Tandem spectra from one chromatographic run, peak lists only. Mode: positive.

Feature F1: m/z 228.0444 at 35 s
- Dominant (above 60% of base peak): 205.0294
- Minor (5-25%): 163.9407 182.0971 182.1177 187.0187 200.1289 210.1127 228.0480
- Trace (below 5%): 86.0972 126.0917 127.0396 130.0084 151.0866 159.0237 182.9973 186.9693 201.0073 219.0179

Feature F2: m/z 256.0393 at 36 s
- Dominant (above 60% of base peak): 233.0245
- Major (25-60%): 182.0971 215.0137 228.1028
- Minor (5-25%): 187.0182 210.0921
- Trace (below 5%): 81.0341 163.0183 165.0702 171.0242 178.1052 192.0662 196.1159 197.0030 228.1246 233.9832 234.0282 238.1074

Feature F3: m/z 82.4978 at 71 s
- Dominant (above 60% of base peak): 62.0246 71.0299
- Trace (below 5%): 53.0193 58.9987 80.0352

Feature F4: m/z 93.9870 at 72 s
- Dominant (above 60% of base peak): 62.0247 71.0299
- Minor (5-25%): 82.0146
- Trace (below 5%): 53.0194 80.0352

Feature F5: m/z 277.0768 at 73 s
- Dominant (above 60% of base peak): 189.0249 258.9641 277.0778
- Major (25-60%): 129.0038 147.0142 155.0194 173.0300 217.9524 240.9536 258.9294
- Minor (5-25%): 143.0194 159.0142 167.0193 171.0145 185.0301 187.0459 231.0391 259.9652

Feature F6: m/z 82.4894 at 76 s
- Dominant (above 60% of base peak): 62.0246 71.0299
- Trace (below 5%): 53.0194 58.9985 80.0351

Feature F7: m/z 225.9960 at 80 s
- Dominant (above 60% of base peak): 184.9700
- Major (25-60%): 202.9807
- Minor (5-25%): 156.9751 166.9595 179.9912
- Trace (below 5%): 120.9540 138.9644 161.9807 174.9858 185.0298 185.9710 198.0017 203.0390 203.9820 207.9863 220.9819

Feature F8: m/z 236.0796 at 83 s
- Dominant (above 60% of base peak): 149.0116
- Major (25-60%): 236.0805
- Minor (5-25%): 162.0433 176.0590 177.0668 192.0902 218.8606
- Trace (below 5%): 133.0168 150.0152 200.0921 218.1031

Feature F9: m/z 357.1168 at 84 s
- Dominant (above 60% of base peak): 212.8526 214.8508 338.7813
- Major (25-60%): 196.8785 198.8766
- Minor (5-25%): 180.9046 193.9836 218.8608 220.8589 236.8328 357.1201
- Trace (below 5%): 112.8964 114.8937 194.9860 234.8342 237.1580 238.8687 339.1059

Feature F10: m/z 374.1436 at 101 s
- Dominant (above 60% of base peak): 374.1489
- Major (25-60%): 356.1365
- Minor (5-25%): 70.0659 111.0446 212.0923 213.1239 328.1481 338.1257 344.1342
- Trace (below 5%): 97.0292 110.0717 182.0815 194.0814 242.1043 284.1142 310.1347 326.1250 342.1295

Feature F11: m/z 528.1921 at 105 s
- Dominant (above 60% of base peak): 528.1851
- Major (25-60%): 110.0720 288.1179 492.1683 510.1801
- Minor (5-25%): 73.0291 85.0288 97.0289 126.0551 127.0388 138.0551 156.0775 168.0660 186.0765 306.1192 330.1179 348.1292 366.1384

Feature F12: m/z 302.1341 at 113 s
- Dominant (above 60% of base peak): 128.0710 140.0346 302.1324
- Major (25-60%): 70.0659
- Minor (5-25%): 81.0342 85.0292 97.0291 125.0477 127.0395 140.0699 143.0319 155.0822 182.0795 256.1301 257.1135 266.1023 284.0775 284.1152

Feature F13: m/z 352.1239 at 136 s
- Dominant (above 60% of base peak): 190.0715 288.1091 352.1204
- Major (25-60%): 97.0290 154.0505 232.0824 240.0871 252.0877 268.1383 298.0919 334.1116 334.1528
- Minor (5-25%): 81.0344 142.0503 144.0660 186.0768 270.0971 316.1028

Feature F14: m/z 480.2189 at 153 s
- Dominant (above 60% of base peak): 72.0816 189.1238
- Major (25-60%): 396.1401
- Minor (5-25%): 172.0972 238.0719 272.1247 274.0926 306.1106 318.1298 330.1297 416.1685 426.1519 462.1707
- Trace (below 5%): 85.0292 97.0290 130.0503 350.1356 408.1404

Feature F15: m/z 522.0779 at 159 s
- Dominant (above 60% of base peak): 258.0293
- Major (25-60%): 240.0191 300.0406
- Minor (5-25%): 81.0346 97.0289 167.9978 186.0082 204.0198 228.0180 246.0293 276.0411 294.0298 312.0410 330.0520 348.0621 414.0368 432.0481
- Trace (below 5%): 328.0337

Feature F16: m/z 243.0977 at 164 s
- Dominant (above 60% of base peak): 97.0291 130.0503 226.0716 243.1006
- Major (25-60%): 70.0660 81.0342 82.0376 84.0452 180.0661 198.1128
- Minor (5-25%): 126.0919 142.0506 197.0918 197.9858 198.0348 198.0773 208.0607 225.0893

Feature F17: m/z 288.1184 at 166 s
- Dominant (above 60% of base peak): 70.0659 126.0554
- Major (25-60%): 141.1026 169.0976
- Minor (5-25%): 85.0290 97.0291 108.0450 130.0502 144.0659 156.0655 173.0924 175.1194 198.0724 242.0479 242.1155 270.1003 270.1356 271.1292

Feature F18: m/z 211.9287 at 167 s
- Dominant (above 60% of base peak): 124.0397
- Minor (5-25%): 152.0710
- Trace (below 5%): 194.0813

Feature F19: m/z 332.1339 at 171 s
- Dominant (above 60% of base peak): 170.0817 314.1237 332.1328
- Major (25-60%): 152.0710 296.1141
- Minor (5-25%): 70.0659 81.0344 84.0451 108.0815 128.0714 130.0505 134.0604 182.0815 220.0615 245.1133 254.1023 286.0960 315.1212

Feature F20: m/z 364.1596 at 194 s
- Dominant (above 60% of base peak): 130.0869 144.1024 232.1187 346.1521
- Major (25-60%): 70.0659 97.0293 128.0711 132.0658 146.0816 160.0974
- Minor (5-25%): 73.0293 130.0502 186.1132 202.1077 214.1085 231.1349 244.0821 328.1404

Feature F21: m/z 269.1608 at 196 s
- Dominant (above 60% of base peak): 110.0719
- Major (25-60%): 87.0448 156.0773 183.1134
- Minor (5-25%): 70.0659 97.0291 138.0663 165.1027 169.0363 191.0820 209.0928 223.0805 223.1560 251.1033 251.1509 252.0884
- Trace (below 5%): 126.0555 233.0924

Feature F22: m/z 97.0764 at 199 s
- Dominant (above 60% of base peak): 97.0767
- Minor (5-25%): 69.0343 70.0659
- Trace (below 5%): 53.0031 71.0135

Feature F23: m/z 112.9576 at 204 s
- Dominant (above 60% of base peak): 70.0295
- Major (25-60%): 96.0087
- Minor (5-25%): 95.0248

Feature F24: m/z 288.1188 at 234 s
- Dominant (above 60% of base peak): 271.1296
- Major (25-60%): 217.0978 235.1084 253.1186 288.1153
- Minor (5-25%): 144.0659 175.0871 181.0975 189.1027 193.0977 198.0885 205.0981 211.1082 223.1081 242.1163 252.0857 270.1070
- Trace (below 5%): 191.0819

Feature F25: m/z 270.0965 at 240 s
- Dominant (above 60% of base peak): 270.0960
- Major (25-60%): 224.0923
- Minor (5-25%): 158.0453 165.0552 180.0637 252.0868
- Trace (below 5%): 70.0660 84.0454 97.0290 123.0447 128.0714 147.0448 148.0761 178.0864 194.0817 234.0742 253.0824 253.1211

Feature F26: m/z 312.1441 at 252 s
- Dominant (above 60% of base peak): 111.0447
- Major (25-60%): 198.1134 264.1445
- Minor (5-25%): 70.0661 81.0343 83.0498 136.0621 150.0780 153.0414 167.0710 168.0663 169.0363 192.0666 202.1078 276.1448 280.1055 294.0964 294.1372

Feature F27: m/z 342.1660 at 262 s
- Dominant (above 60% of base peak): 342.1650
- Major (25-60%): 70.0660 111.0446 245.1140
- Minor (5-25%): 83.0496 84.0451 97.0290 123.0442 128.0717 162.0915 168.0661 213.0876 237.0769 279.0985 297.1088 306.1197 324.1136 324.1520

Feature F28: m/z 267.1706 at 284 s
- Dominant (above 60% of base peak): 136.0622
- Minor (5-25%): 267.1715
- Trace (below 5%): 70.0660 84.0816 85.0291 86.0973 89.0605 96.0452 122.0606 126.0921 130.0868 172.0976 177.1392 207.1223 221.1291 225.1232

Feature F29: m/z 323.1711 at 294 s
- Dominant (above 60% of base peak): 70.0660 323.1689
- Major (25-60%): 116.0711 208.1092 226.1194 305.1151
- Minor (5-25%): 72.0816 81.0343 84.0451 84.0815 85.0294 86.0973 97.0293 110.0719 191.0341 207.1131 235.0731 263.1103

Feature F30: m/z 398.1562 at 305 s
- Dominant (above 60% of base peak): 195.1132
- Major (25-60%): 380.1937
- Minor (5-25%): 381.1779
- Trace (below 5%): 70.0659 110.0720 136.0398 144.0660 165.1026 167.1184 188.1035 194.1302 204.0989 290.0913 290.1619 302.1358 306.1570 320.1718 380.1345

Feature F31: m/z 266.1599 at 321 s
- Dominant (above 60% of base peak): 152.0570
- Major (25-60%): 248.1286
- Minor (5-25%): 87.0448 164.1074 178.0727 202.0708 220.1023 238.0940
- Trace (below 5%): 70.0659 86.0972 96.0450 138.0554 154.0503 204.1153 208.0467 220.0822 248.0795 249.1301

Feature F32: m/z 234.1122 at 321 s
- Dominant (above 60% of base peak): 188.1286
- Minor (5-25%): 142.1232 234.1136
- Trace (below 5%): 70.0659 72.0816 74.0609 86.0972 102.0558 124.0399 144.1023 156.0775 158.1179 170.1178 188.0847 189.1318 190.0995 216.0663 217.1344

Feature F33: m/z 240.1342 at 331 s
- Dominant (above 60% of base peak): 156.0774
- Major (25-60%): 110.0719 223.1086
- Minor (5-25%): 70.0661 84.0452 84.0816 86.0972 87.0448 140.0347 164.0710 175.0873 177.1030 193.0981 194.0833 194.1327 205.0980 222.0771 222.1148

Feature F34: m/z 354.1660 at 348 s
- Dominant (above 60% of base peak): 264.1235
- Major (25-60%): 145.0976 174.0918 192.1022
- Minor (5-25%): 70.0659 84.0816 97.0291 110.0720 126.0555 173.0925 175.0867 182.0814 193.0999 259.1459 265.1236 294.1344 318.1011 336.1469

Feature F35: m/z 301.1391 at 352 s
- Dominant (above 60% of base peak): 283.1302 301.1429
- Major (25-60%): 70.0659 144.1022 205.0980 223.1084 241.1189 265.1190
- Minor (5-25%): 86.0971 97.0290 126.1281 157.0977 163.0871 193.0977 237.1256 255.1344 258.1127 259.1296

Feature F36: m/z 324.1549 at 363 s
- Dominant (above 60% of base peak): 96.0450
- Major (25-60%): 70.0659 116.0711 181.0976
- Minor (5-25%): 83.0499 84.0451 102.0556 113.0603 126.0554 130.0502 140.0345 148.0607 174.0916 188.0712 192.1023 209.0927 216.0660 306.1346

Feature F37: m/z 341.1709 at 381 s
- Dominant (above 60% of base peak): 86.0972 112.0399 341.1699
- Major (25-60%): 70.0659 84.0451 102.0557 110.0719 162.0917 180.1020 323.1638
- Minor (5-25%): 72.0816 83.0500 96.0451 130.0504 137.0602 148.0610 185.1654 199.1808

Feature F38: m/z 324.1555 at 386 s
- Dominant (above 60% of base peak): 70.0660 116.0712 181.0977 221.1294 234.1134
- Major (25-60%): 162.0916 209.0926 306.1384
- Minor (5-25%): 81.0334 84.0452 86.0972 96.0452 120.0815 136.0399 212.0923 229.1195 264.1233 278.1509

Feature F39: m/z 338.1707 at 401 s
- Dominant (above 60% of base peak): 338.1688
- Major (25-60%): 235.1450
- Minor (5-25%): 70.0660 72.0817 84.0452 86.0972 96.0452 102.0556 110.0720 136.0762 158.1185 177.1031 195.1135 243.1350 293.1517 320.1124 320.1524 321.1468

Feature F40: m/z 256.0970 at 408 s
- Dominant (above 60% of base peak): 256.0950
- Major (25-60%): 91.0549 210.0924
- Minor (5-25%): 124.0399 132.0449 132.0812 141.0702 167.0861 195.0811 238.1039
- Trace (below 5%): 126.0554 170.0968 182.0971 184.1131 212.1082 228.1030 238.0717 239.0709

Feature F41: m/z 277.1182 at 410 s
- Dominant (above 60% of base peak): 249.1240 277.1179
- Minor (5-25%): 70.0660 120.0813 147.0922 148.0950 149.1080 150.1113 176.1077 214.0868 215.1187 231.1136 250.1279 259.1090
- Trace (below 5%): 86.0972 164.1073 203.1182 242.0820

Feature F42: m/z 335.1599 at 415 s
- Dominant (above 60% of base peak): 142.0868
- Major (25-60%): 335.1641
- Minor (5-25%): 70.0660 86.0971 158.1180 176.0830 236.0564 257.1404 275.1397 299.1505 317.1147 317.1598
- Trace (below 5%): 72.0816 110.0717 120.0811 152.1075 204.0788 287.1516

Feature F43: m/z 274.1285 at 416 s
- Dominant (above 60% of base peak): 165.0552 214.1079
- Major (25-60%): 70.0660 81.0343 88.0765 130.0868 148.0523 196.0975 232.1194
- Minor (5-25%): 100.0764 116.0712 124.0764 178.0871 228.1029 228.1236 238.1093 256.0972 256.1191

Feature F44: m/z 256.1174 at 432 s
- Dominant (above 60% of base peak): 178.1062 196.1166 238.1273
- Minor (5-25%): 135.0921 136.0958 150.1113 160.0958 177.1028 195.1132 214.1273
- Trace (below 5%): 148.0958 149.1080 152.0905 159.0925 165.1028 166.1063 213.1238 239.1289

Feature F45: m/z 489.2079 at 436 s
- Dominant (above 60% of base peak): 245.1129
- Major (25-60%): 70.0659 217.1343
- Trace (below 5%): 73.0292 86.0971 97.0291 115.0396 120.0813 142.0867 148.0610 165.1026 207.1130 225.1237 227.1029 244.1296 279.1337 376.1866 392.1830

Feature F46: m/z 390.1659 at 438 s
- Dominant (above 60% of base peak): 70.0660 116.0712 132.0661 231.1349
- Major (25-60%): 72.0816 86.0973 390.1621
- Minor (5-25%): 81.0343 86.0610 136.0764 159.0771 181.0976 182.0819 245.1504 247.1090 302.1122 372.1513 373.1795

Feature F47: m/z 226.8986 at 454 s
- Dominant (above 60% of base peak): 199.0869 209.0714
- Minor (5-25%): 181.0765
- Trace (below 5%): 226.8989

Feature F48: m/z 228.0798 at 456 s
- Dominant (above 60% of base peak): 200.0904 210.0749
- Minor (5-25%): 182.0801 199.0870
- Trace (below 5%): 50.0217 57.0200 181.0765

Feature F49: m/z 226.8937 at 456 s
- Dominant (above 60% of base peak): 199.0869 209.0715
- Minor (5-25%): 181.0765
- Trace (below 5%): 198.9432

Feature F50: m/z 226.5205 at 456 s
- Dominant (above 60% of base peak): 199.0870 209.0715
- Minor (5-25%): 181.0765

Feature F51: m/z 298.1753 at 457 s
- Dominant (above 60% of base peak): 209.0716 227.0822
- Major (25-60%): 281.0929
- Minor (5-25%): 228.0856 280.1194 298.1765
- Trace (below 5%): 70.0660 86.0970 105.0704 123.0810 140.1074 189.0668 210.0757 211.1081 252.1236 254.1022 263.0819 281.1451

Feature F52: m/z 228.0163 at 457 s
- Dominant (above 60% of base peak): 200.0905 210.0749
- Minor (5-25%): 182.0801 199.0872
- Trace (below 5%): 50.0216 57.0200 181.0765 209.0709

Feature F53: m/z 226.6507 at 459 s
- Dominant (above 60% of base peak): 199.0871 209.0716
- Minor (5-25%): 181.0765
- Trace (below 5%): 166.1068

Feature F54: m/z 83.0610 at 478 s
- Dominant (above 60% of base peak): 55.0551 56.0504 83.0611

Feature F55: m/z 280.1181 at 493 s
- Dominant (above 60% of base peak): 192.1025
- Major (25-60%): 81.0343 177.0554
- Minor (5-25%): 70.0660 86.0971 111.0447 149.0964 175.0760 203.1184 220.0973 221.0814 221.1297 234.1157 238.0709 245.1295 252.1144 262.1063 263.1411

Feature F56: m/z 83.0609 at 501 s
- Dominant (above 60% of base peak): 55.0551 56.0504 83.0611
- Minor (5-25%): 60.0482

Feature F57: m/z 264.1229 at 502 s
- Dominant (above 60% of base peak): 264.1212
- Major (25-60%): 70.0660
- Minor (5-25%): 71.0693 119.0497 120.0814 147.0447 176.0712 190.0867 204.0664 204.1009 218.0820 236.0921 246.1108
- Trace (below 5%): 162.0916 176.1077 178.0874 218.1181 246.0750

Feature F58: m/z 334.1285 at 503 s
- Dominant (above 60% of base peak): 270.1128 274.1078 288.1244
- Major (25-60%): 70.0659 178.0867 256.0967 288.2074 298.0721 316.1184
- Minor (5-25%): 86.0974 116.0711 142.0870 242.1180 259.0844 270.0779 288.0873 290.1300 316.0823

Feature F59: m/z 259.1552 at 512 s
- Dominant (above 60% of base peak): 241.1457
- Major (25-60%): 110.0845
- Minor (5-25%): 70.0659 81.0343 84.0452 86.0972 120.0813 123.0923 137.0714 242.0822 242.1476
- Trace (below 5%): 100.1127 149.0602 156.1020 164.0713 218.0822 231.1135 241.0652

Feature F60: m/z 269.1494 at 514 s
- Dominant (above 60% of base peak): 144.1024 167.0822 195.1498 223.1449 269.1474
- Major (25-60%): 70.0659 86.0972 139.0870 152.1075 156.0658
- Minor (5-25%): 97.0654 112.1127 128.0712 166.1232 189.1021 241.1914 251.1153 251.1409

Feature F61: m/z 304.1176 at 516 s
- Dominant (above 60% of base peak): 268.0975 286.1082 304.1157
- Major (25-60%): 216.0663 226.0870
- Minor (5-25%): 70.0659 86.0973 188.0712 198.0919 202.0872 206.0819 216.1011 240.1021 244.0968 258.1128 276.1212 287.1100 287.1475

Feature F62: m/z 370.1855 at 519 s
- Dominant (above 60% of base peak): 370.1824
- Major (25-60%): 292.1556
- Minor (5-25%): 70.0661 72.0818 86.0974 163.0763 266.0909 310.1675 326.1677 352.1249 352.1761
- Trace (below 5%): 81.0343 84.0454 120.0814 154.0870 178.0872 212.1295 324.1798

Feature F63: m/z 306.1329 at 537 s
- Dominant (above 60% of base peak): 190.1230 260.1283
- Major (25-60%): 201.0942 203.0713 232.1338 236.1290 242.1199 260.0919 288.0863 288.1247 288.1965
- Minor (5-25%): 120.0810 149.0600 192.0657 224.1070 228.1042 278.1394 289.1904

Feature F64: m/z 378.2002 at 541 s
- Dominant (above 60% of base peak): 163.0759
- Major (25-60%): 265.1166
- Minor (5-25%): 70.0659 135.0448 213.1243 219.1118 228.1033 281.1484 315.1238
- Trace (below 5%): 72.0817 81.0342 86.0971 120.0812 154.0841 164.0796 166.0486 247.1077 279.1355

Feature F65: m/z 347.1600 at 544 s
- Dominant (above 60% of base peak): 154.0869 160.0975 188.1289 190.1236 329.1502 347.1578
- Major (25-60%): 70.0660 86.0972 120.0813 202.0876 284.0937 301.1181 301.1563
- Minor (5-25%): 81.0343 217.0776 319.1265 330.0970 330.1374

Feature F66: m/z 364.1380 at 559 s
- Dominant (above 60% of base peak): 70.0658 86.0970 120.0819 186.0557 231.1138 262.1553 336.1240
- Major (25-60%): 72.0815 81.0341 154.0867 162.0921 163.0757 165.0537 189.0539 194.1180 221.1290 318.1084 329.1504

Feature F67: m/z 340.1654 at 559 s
- Dominant (above 60% of base peak): 209.0717 227.0825 340.1643
- Minor (5-25%): 72.0816 86.0973 137.0604 228.0853 294.1619
- Trace (below 5%): 70.0661 81.0341 109.0289 110.0716 127.0874 179.0711 198.0677 210.0743 257.0572 322.1627

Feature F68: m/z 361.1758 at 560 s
- Dominant (above 60% of base peak): 202.1078
- Major (25-60%): 70.0660 86.0974 177.1031 195.1132 202.0866 211.0970 229.1085 248.0928 264.1434
- Minor (5-25%): 72.0815 152.1070 232.0979 263.1402 299.1758 317.1889 343.1284 343.1640

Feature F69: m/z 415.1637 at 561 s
- Dominant (above 60% of base peak): 245.0705
- Major (25-60%): 227.0598 263.0810
- Minor (5-25%): 86.0970 268.0864
- Trace (below 5%): 70.0659 72.0817 81.0341 167.0704 189.0551 274.1435 286.0986 302.1035 327.0854 328.1423 343.1371 356.1518 397.1784

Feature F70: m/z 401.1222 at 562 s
- Dominant (above 60% of base peak): 383.1657
- Minor (5-25%): 337.1600 339.1751 355.1708 365.1541 373.1810
- Trace (below 5%): 70.0660 72.0816 86.0973 116.0709 125.0966 128.1072 142.1596 167.0706 231.0898 249.0913 357.1857 384.1677

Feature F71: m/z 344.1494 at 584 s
- Dominant (above 60% of base peak): 86.0973 131.0497 196.0760 257.0567
- Major (25-60%): 70.0659 72.0814 107.0497 149.0601 151.0870 298.1097 326.1033 326.1449
- Minor (5-25%): 81.0342 103.0549 185.0606 213.0552 232.0963 284.1282

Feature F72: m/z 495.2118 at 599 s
- Dominant (above 60% of base peak): 495.2155
- Minor (5-25%): 56.9192 70.0659 72.0816 86.0973 188.0689 221.0547 342.9357 477.2253

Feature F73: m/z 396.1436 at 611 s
- Dominant (above 60% of base peak): 396.1469
- Major (25-60%): 368.2290
- Minor (5-25%): 70.0661 81.0341 86.0971 137.0603 193.0860 202.0860 208.0977 221.8817 237.1256 281.0921 309.0893 318.0763 338.1512 378.0945 378.1393 379.1272

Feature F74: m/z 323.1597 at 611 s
- Dominant (above 60% of base peak): 180.1393 189.1038 203.1183 245.1287 263.1398
- Major (25-60%): 81.0706 86.0970 96.0453 175.1235 191.1188 217.1335 219.1142 221.1294 235.1437 263.0708 277.1563 295.0999 305.1494

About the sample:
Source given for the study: cereal vinegar sediment (food)
Acquired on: Q Exactive HF-X
Method: positive mode, HSS T3, Q Exactive HF-X
Extract: 80% methanol
Material: cereal vinegar sediment
Project: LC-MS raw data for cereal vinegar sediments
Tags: cereal vinegar sediment, LC-MS
Accession: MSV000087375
